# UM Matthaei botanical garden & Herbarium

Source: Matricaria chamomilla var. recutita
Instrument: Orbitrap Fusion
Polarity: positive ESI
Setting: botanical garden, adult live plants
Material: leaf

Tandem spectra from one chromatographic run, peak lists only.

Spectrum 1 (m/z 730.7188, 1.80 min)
122.9246	77
190.9116	33
206.8857	39
258.8990	39
274.8731	100
290.8470	20
342.8622	8
358.8333	4
410.8460	8
426.8230	4

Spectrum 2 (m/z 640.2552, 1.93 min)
191.0703	13
218.1176	26
250.1070	8
251.1150	9
252.1228	100
264.1047	6
282.1154	7
478.2005	10
576.2449	4
640.2469	11

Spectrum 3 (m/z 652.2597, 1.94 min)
96.0817	4
104.1073	4
149.9120	3
161.0592	5
191.0705	12
264.1229	34
294.0997	8
294.1329	100
294.1643	6
306.0808	4
310.3635	4
335.4045	8
425.2515	4
490.2103	8
590.6303	4
652.2657	15

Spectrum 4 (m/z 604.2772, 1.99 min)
82.9049	3
246.1486	100
271.7610	4
320.2320	3
335.3820	5
424.1762	7
604.2762	60

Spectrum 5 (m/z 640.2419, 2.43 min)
130.0460	5
161.0591	6
163.8079	4
207.8459	5
218.1175	100
231.1702	6
251.2492	5
256.7351	5
264.1047	24
282.1157	31
322.6587	5
335.3649	17
351.0945	5
359.8240	5
414.1891	6
424.3471	6
430.1685	8
435.7504	5
450.5523	5
478.1897	19
576.2409	23
640.2427	38

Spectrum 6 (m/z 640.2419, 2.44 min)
82.9095	6
161.0595	14
190.0865	7
218.1174	100
220.8271	5
264.1059	32
281.1078	9
282.1161	30
328.2373	5
335.2846	8
335.3233	20
414.1882	10
424.2600	7
430.1678	12
472.5191	5
478.1898	19
576.2447	18
640.2413	27

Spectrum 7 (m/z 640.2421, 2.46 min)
82.9118	9
105.0374	8
151.9711	6
161.0598	13
190.0863	7
218.1174	100
264.1050	23
266.0717	6
271.7598	6
281.1069	9
282.1157	31
335.3527	13
335.3961	18
386.4742	7
414.1920	12
424.2925	9
430.1668	13
478.1909	18
565.7454	7
576.2446	21
625.4616	7
640.2431	30

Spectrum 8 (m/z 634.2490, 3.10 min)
161.0586	6
276.1229	100
276.1534	3
324.7382	4
335.3040	7
335.3430	9
399.6537	3
430.8073	4
442.9394	3
472.1973	43
545.5259	4
618.4727	4
634.2492	14

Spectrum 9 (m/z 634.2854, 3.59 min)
246.1486	100
276.1593	25
294.7701	6
634.2897	56

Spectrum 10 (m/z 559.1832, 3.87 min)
137.0596	23
138.0629	8
151.0752	23
152.0786	13
161.0595	17
162.0627	10
163.0752	19
164.0786	10
181.0857	13
189.0908	16
190.0941	14
207.1013	81
208.1047	65
287.1273	20
288.1308	35
312.1308	8
313.1432	16
314.1462	38
331.1534	41
332.1568	100
344.1570	11
559.1780	53

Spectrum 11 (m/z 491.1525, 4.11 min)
205.0471	100
266.0756	50
270.3177	7
309.9135	7
491.1482	92

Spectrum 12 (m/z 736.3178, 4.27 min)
137.0596	18
140.0680	9
207.1016	15
219.1016	13
273.1115	16
329.1414	6
335.1886	13
335.2237	13
337.1433	6
354.1430	6
367.1541	10
397.1644	100
528.8217	7
